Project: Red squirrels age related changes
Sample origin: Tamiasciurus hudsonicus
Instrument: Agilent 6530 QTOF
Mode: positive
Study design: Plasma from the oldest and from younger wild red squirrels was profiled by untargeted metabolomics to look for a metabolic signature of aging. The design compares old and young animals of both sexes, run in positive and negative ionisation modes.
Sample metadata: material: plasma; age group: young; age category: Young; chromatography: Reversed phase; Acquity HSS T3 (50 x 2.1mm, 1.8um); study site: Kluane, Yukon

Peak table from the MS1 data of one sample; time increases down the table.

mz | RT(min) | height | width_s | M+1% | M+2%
603.300 | 25.36 | 3.0e3 | 5 | 36 | -
138.972 | 25.36 | 3.0e3 | 9 | - | -
798.573 | 25.37 | 1.2e4 | 3 | - | -
799.566 | 25.37 | 7.4e3 | 2 | - | -
392.780 | 25.38 | 1.1e4 | 4 | 49 | -
401.767 | 25.38 | 5.9e3 | 5 | 43 | -
848.602 | 25.38 | 4.6e3 | 4 | - | -
807.578 | 25.38 | 4.4e3 | 15 | 69 | -
799.082 | 25.39 | 4.7e3 | 5 | - | -
802.086 | 25.39 | 3.3e3 | 4 | - | -
399.296 | 25.40 | 5.4e3 | 5 | 54 | -
434.772 | 25.40 | 5.3e3 | 16 | 64 | -
805.097 | 25.40 | 3.6e3 | 6 | 109 | -
781.618 | 25.41 | 1.7e4 | 7 | - | -
831.587 | 25.41 | 1.0e4 | 8 | 104 | -
833.086 | 25.41 | 3.4e3 | 9 | - | -
433.772 | 25.41 | 3.3e3 | 10 | - | -
762.631 | 25.41 | 3.2e3 | 3 | - | -
506.362 | 25.42 | 1.1e4 | 11 | 35 | -
363.183 | 25.43 | 5.2e3 | 10 | - | -
841.076 | 25.43 | 4.5e3 | 9 | 103 | -
843.589 | 25.44 | 6.3e3 | 7 | 88 | -
704.560 | 25.44 | 4.1e3 | 6 | 49 | -
447.282 | 25.44 | 3.9e3 | 9 | 61 | -
437.785 | 25.45 | 8.3e3 | 6 | 62 | -
847.093 | 25.46 | 3.3e3 | 8 | - | -
416.777 | 25.46 | 3.0e3 | 7 | 62 | -
816.589 | 25.47 | 1.6e4 | 5 | 53 | -
617.514 | 25.49 | 4.4e3 | 5 | 43 | -
182.973 | 25.49 | 4.1e3 | 4 | - | -
802.064 | 25.49 | 3.5e3 | 6 | 41 | -
599.505 | 25.49 | 3.0e3 | 5 | - | -
639.497 | 25.50 | 1.5e4 | 5 | 46 | 15
395.757 | 25.51 | 5.7e3 | 5 | 51 | -
846.598 | 25.52 | 1.5e4 | 6 | 61 | -
663.455 | 25.52 | 1.1e4 | 5 | 48 | 13
781.604 | 25.52 | 4.4e3 | 2 | - | -
807.079 | 25.52 | 3.0e3 | 6 | - | -
820.614 | 25.53 | 1.5e4 | 12 | 60 | -
685.437 | 25.53 | 1.5e4 | 5 | 46 | 15
782.575 | 25.53 | 7.3e3 | 11 | - | -
842.597 | 25.53 | 5.1e3 | 8 | - | -
736.544 | 25.53 | 4.1e3 | 5 | 60 | 24
810.087 | 25.53 | 3.2e3 | 5 | - | -
400.778 | 25.54 | 1.0e4 | 5 | 49 | -
792.584 | 25.54 | 1.1e4 | 5 | 56 | -
778.575 | 25.56 | 1.5e4 | 6 | 54 | -
182.972 | 25.56 | 4.5e3 | 10 | - | -
383.757 | 25.58 | 7.7e3 | 5 | 55 | -
419.785 | 25.59 | 1.6e4 | 6 | 50 | -
780.564 | 25.59 | 5.4e3 | 9 | - | -
633.310 | 25.59 | 4.8e3 | 6 | 50 | 18
520.374 | 25.59 | 4.4e3 | 6 | 37 | -
840.629 | 25.59 | 3.9e3 | 8 | - | -
783.572 | 25.59 | 4.8e3 | 10 | - | -
884.597 | 25.59 | 3.2e3 | 7 | - | -
860.608 | 25.60 | 8.6e3 | 16 | 52 | -
142.990 | 25.60 | 4.3e3 | 14 | - | -
337.168 | 25.60 | 3.2e3 | 7 | - | -
862.627 | 25.61 | 7.0e3 | 7 | 55 | -
844.614 | 25.61 | 4.1e3 | 5 | 68 | -
835.075 | 25.61 | 3.9e3 | 5 | 41 | 24
828.591 | 25.61 | 3.6e3 | 9 | - | -
829.587 | 25.61 | 3.3e3 | 12 | 52 | -
113.976 | 25.61 | 3.0e3 | 14 | - | -
141.959 | 25.62 | 1.2e4 | 27 | - | -
127.957 | 25.62 | 7.3e3 | 15 | - | -
173.962 | 25.62 | 6.1e3 | 14 | - | -
99.969 | 25.63 | 1.2e4 | 15 | - | -
159.983 | 25.63 | 4.3e3 | 25 | 20 | -
126.986 | 25.63 | 3.8e3 | 26 | - | -
589.482 | 25.63 | 3.1e3 | 5 | - | -
186.981 | 25.64 | 1.2e4 | 25 | - | -
821.603 | 25.64 | 4.7e3 | 4 | - | -
369.352 | 25.64 | 3.9e3 | 14 | 37 | -
427.775 | 25.64 | 4.0e3 | 5 | 39 | -
605.315 | 25.64 | 3.6e3 | 4 | 48 | -
427.280 | 25.64 | 3.2e3 | 5 | - | -
417.789 | 25.65 | 1.2e4 | 4 | 49 | -
823.087 | 25.65 | 3.8e3 | 5 | 67 | 42
776.560 | 25.66 | 8.0e3 | 4 | 59 | -
815.095 | 25.66 | 3.6e3 | 3 | - | -
820.084 | 25.66 | 3.6e3 | 4 | 80 | -
785.652 | 25.68 | 1.5e4 | 4 | - | -
506.361 | 25.68 | 1.4e4 | 14 | - | -
808.089 | 25.69 | 1.6e4 | 10 | 37 | -
421.774 | 25.69 | 3.8e3 | 4 | 72 | -
816.575 | 25.69 | 8.6e3 | 8 | - | -
818.074 | 25.69 | 4.5e3 | 11 | - | -
792.627 | 25.74 | 5.6e3 | 5 | - | -
800.099 | 25.74 | 5.3e3 | 10 | - | -
768.550 | 25.78 | 9.7e3 | 6 | 51 | -
414.786 | 25.78 | 7.4e3 | 13 | 31 | -
507.363 | 25.78 | 4.1e3 | 15 | - | -
405.789 | 25.78 | 3.9e3 | 18 | 63 | -
787.062 | 25.78 | 3.2e3 | 9 | - | -
339.183 | 25.79 | 7.2e3 | 15 | 23 | 39
384.764 | 25.79 | 7.0e3 | 5 | 53 | -
779.067 | 25.79 | 5.4e3 | 4 | 30 | -
392.760 | 25.79 | 3.1e3 | 5 | 42 | -
